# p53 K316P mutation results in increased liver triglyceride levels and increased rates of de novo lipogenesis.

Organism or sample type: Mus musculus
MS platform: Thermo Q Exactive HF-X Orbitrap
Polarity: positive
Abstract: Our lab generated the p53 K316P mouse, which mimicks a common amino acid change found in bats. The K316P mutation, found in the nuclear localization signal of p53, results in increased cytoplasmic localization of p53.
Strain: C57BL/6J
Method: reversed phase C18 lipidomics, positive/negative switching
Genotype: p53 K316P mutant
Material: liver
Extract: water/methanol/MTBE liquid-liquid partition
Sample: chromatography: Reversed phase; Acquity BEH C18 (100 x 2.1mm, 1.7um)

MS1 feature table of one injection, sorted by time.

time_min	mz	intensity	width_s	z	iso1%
17.77	894.7556	9.3e6	5	1	45
17.77	919.7149	9.0e6	5	1	51
17.77	855.7426	8.8e6	5	1	61
17.77	853.7268	8.7e6	5	1	54
17.77	907.7717	8.5e6	5	1	55
17.77	875.7178	7.5e6	5	1	54
17.77	948.8006	7.2e6	5	1	51
17.77	921.7293	6.7e6	5	1	65
17.77	927.7413	6.5e6	5	1	62
17.77	834.6018	6.5e6	5	-	-
17.77	551.5043	6.1e6	5	1	29
17.77	946.7864	6.1e6	5	1	73
17.77	415.2120	5.9e6	4	1	24
17.77	929.7569	5.8e6	5	1	58
17.77	917.6999	5.8e6	5	1	68
17.77	623.5043	5.7e6	5	1	46
17.77	851.7114	5.7e6	5	1	49
17.77	950.8154	5.3e6	5	1	45
17.77	925.7256	4.8e6	5	1	63
17.77	549.4891	4.6e6	5	1	52
17.77	844.7399	4.6e6	5	1	55
17.77	597.4886	4.5e6	5	1	53
17.77	625.5196	4.5e6	5	1	54
17.77	891.6842	4.0e6	5	1	65
17.77	768.5549	3.9e6	5	1	58
17.77	918.7558	3.9e6	8	-	-
17.77	944.7713	3.8e6	8	-	-
17.77	764.5238	3.8e6	5	-	-
17.77	943.7142	3.7e6	5	1	62
17.77	931.7722	3.6e6	5	1	52
17.77	941.7006	3.5e6	5	1	64
17.77	868.7397	3.4e6	5	-	-
17.77	869.6986	3.1e6	5	1	53
17.77	629.5507	3.0e6	5	1	40
17.77	815.7006	3.0e6	10	-	-
17.77	813.6859	2.9e6	7	-	-
17.77	832.5851	2.8e6	8	-	-
17.77	867.6840	2.7e6	5	1	46
17.77	945.7271	2.6e6	5	1	58
17.77	637.3064	2.5e6	5	-	-
